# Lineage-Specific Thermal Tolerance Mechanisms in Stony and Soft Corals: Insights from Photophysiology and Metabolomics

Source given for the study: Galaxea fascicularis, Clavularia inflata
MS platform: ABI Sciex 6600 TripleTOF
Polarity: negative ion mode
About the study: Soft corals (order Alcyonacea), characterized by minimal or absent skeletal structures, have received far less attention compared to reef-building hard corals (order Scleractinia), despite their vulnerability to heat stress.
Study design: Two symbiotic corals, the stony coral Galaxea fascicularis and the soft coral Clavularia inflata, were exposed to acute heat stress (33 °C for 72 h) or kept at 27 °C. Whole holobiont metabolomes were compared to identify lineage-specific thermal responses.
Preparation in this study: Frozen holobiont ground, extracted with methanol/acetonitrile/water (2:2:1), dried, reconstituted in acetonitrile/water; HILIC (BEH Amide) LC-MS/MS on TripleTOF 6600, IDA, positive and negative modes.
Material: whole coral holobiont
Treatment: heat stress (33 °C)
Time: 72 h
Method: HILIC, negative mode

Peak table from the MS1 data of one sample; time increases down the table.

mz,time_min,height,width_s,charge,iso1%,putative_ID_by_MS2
201.1490,1.67,7.0e4,5,1,10,
333.2060,1.68,2.0e5,8,1,22,C20H29O4-
241.0818,1.68,4.2e4,11,1,12,C10H13N2O5-
993.5349,1.71,3.6e4,37,1,91,
573.2776,1.72,7.5e4,12,-,-,
597.3233,1.72,5.1e4,9,1,39,
537.3031,1.73,6.2e4,9,1,34,
169.0864,1.73,5.2e4,6,1,12,
957.5534,1.74,1.1e5,27,1,57,
748.5244,1.74,7.4e4,14,1,50,
931.5380,1.75,6.8e4,31,-,-,
265.1093,1.75,3.8e4,5,1,15,C11H21O5S-
390.1534,1.76,5.9e4,5,1,26,C20H24NO7-
351.2156,1.76,3.7e4,11,1,22,
523.2526,1.76,3.5e4,8,-,-,
509.2731,1.78,4.8e5,10,1,30,
722.5093,1.78,2.2e5,11,1,50,C41H74NO7P [M-H]-
720.4929,1.78,8.1e4,11,-,-,
253.0919,1.78,4.9e4,11,-,-,
569.2937,1.79,3.6e5,9,1,33,
810.6414,1.79,2.2e5,8,1,51,C47H88NO9-
572.2768,1.79,2.1e5,10,-,-,
808.6260,1.79,1.1e5,8,1,53,C47H87NO9 [M-H]-
846.6136,1.79,8.6e4,9,1,47,
873.6372,1.79,8.5e4,8,1,53,
871.6337,1.80,7.3e4,7,1,45,
870.6602,1.80,5.7e4,7,-,-,
337.2351,1.80,3.8e4,4,1,23,C20H33O4-
844.6028,1.80,3.7e4,9,-,-,
594.2875,1.80,3.6e4,5,1,32,
349.1999,1.81,4.0e4,5,1,24,
1018.5727,1.81,4.0e4,29,1,71,
856.6382,1.81,3.7e4,6,-,-,
859.6200,1.81,3.6e4,8,1,62,
796.6253,1.82,8.6e4,8,1,51,C46H87NO9 [M-H]-
845.6056,1.82,6.0e4,9,-,-,
794.6078,1.82,3.9e4,8,1,55,
721.4969,1.82,3.7e4,11,-,-,
782.6101,1.83,1.3e5,7,1,51,C45H85NO9 [M-H]-
818.5842,1.83,4.0e4,9,1,46,
724.5204,1.84,4.3e4,16,-,-,
333.2059,1.86,2.3e5,9,1,24,
932.5413,1.88,4.0e4,30,-,-,
335.2223,1.89,4.7e5,3,1,22,C20H31O4-
726.5479,1.90,1.3e5,6,1,45,C41H77NO9 [M-H]-
854.6198,1.90,1.0e5,11,1,63,C46H86NO7P [M+CH3COO]-
852.6046,1.90,8.1e4,9,1,56,
830.5741,1.90,5.0e4,9,1,45,
789.5434,1.90,4.4e4,7,1,64,
812.5565,1.90,4.2e4,8,1,56,
381.2627,1.90,3.5e4,9,1,25,
826.5903,1.93,2.6e5,7,1,57,C44H82NO7P [M+CH3COO]-
712.5336,1.93,1.0e5,6,1,44,
775.5290,1.93,3.7e4,7,1,54,
824.5784,1.94,1.8e5,7,1,53,C46H83NO9P-
829.5785,1.94,6.5e4,8,-,-,
394.2940,1.96,4.3e4,9,1,23,C23H40NO4-
830.5955,1.99,3.9e4,3,-,-,
667.2014,2.04,3.9e4,25,-,-,
591.3377,2.04,3.9e4,9,1,29,
172.0070,2.05,1.7e5,9,1,14,C6H6NO3S-
345.0207,2.05,8.5e4,7,1,18,
157.9910,2.05,4.2e4,9,-,-,C5H4NO3S-
1069.5508,2.11,7.3e4,7,1,66,
464.3106,2.13,6.8e4,28,-,-,
684.2632,2.19,4.3e4,7,1,30,
422.9742,2.21,8.5e4,8,1,12,
657.2440,2.21,7.3e4,7,1,34,
621.2675,2.21,6.9e4,6,1,34,
936.5723,2.21,5.4e4,4,1,63,
1017.5594,2.22,7.4e4,7,-,-,
997.5503,2.22,3.4e4,9,1,58,
930.6052,2.23,9.9e4,4,1,70,
958.5583,2.23,4.0e4,6,1,46,
776.5551,2.26,5.0e4,6,1,50,
880.6285,2.26,3.9e4,7,1,59,
878.6174,2.26,3.9e4,4,1,54,
750.5417,2.27,1.3e6,5,1,45,C43H77NO7P-
748.5263,2.27,8.3e5,4,1,47,C43H76NO7P [M-H]-
746.5088,2.27,1.6e5,4,1,50,
778.5705,2.27,8.7e4,6,1,48,C45H81NO7P-
882.6469,2.27,5.3e4,7,1,51,
896.6311,2.27,4.5e4,6,1,58,
854.6207,2.28,3.9e5,6,1,53,
852.6062,2.28,3.1e5,6,1,53,
850.5916,2.28,1.2e5,5,1,56,C48H85NO9P-
857.6096,2.28,5.3e4,9,-,-,
736.5228,2.28,4.4e4,4,1,48,
722.5107,2.29,3.3e6,4,1,42,C41H74NO7P [M-H]-
864.5714,2.29,1.0e5,5,1,56,
826.5910,2.30,1.0e6,5,1,50,C44H82NO7P [M+CH3COO]-
720.4949,2.30,9.8e5,3,1,47,
752.5538,2.30,3.5e5,6,1,44,
866.5834,2.30,6.6e4,6,1,52,
868.6004,2.30,6.0e4,6,1,53,
780.5834,2.30,4.6e4,8,1,49,
824.5785,2.31,7.3e5,4,1,51,C46H83NO9P-
858.6058,2.31,7.8e4,5,1,54,
794.5651,2.32,5.5e4,4,1,50,
842.5830,2.33,4.5e4,5,1,47,
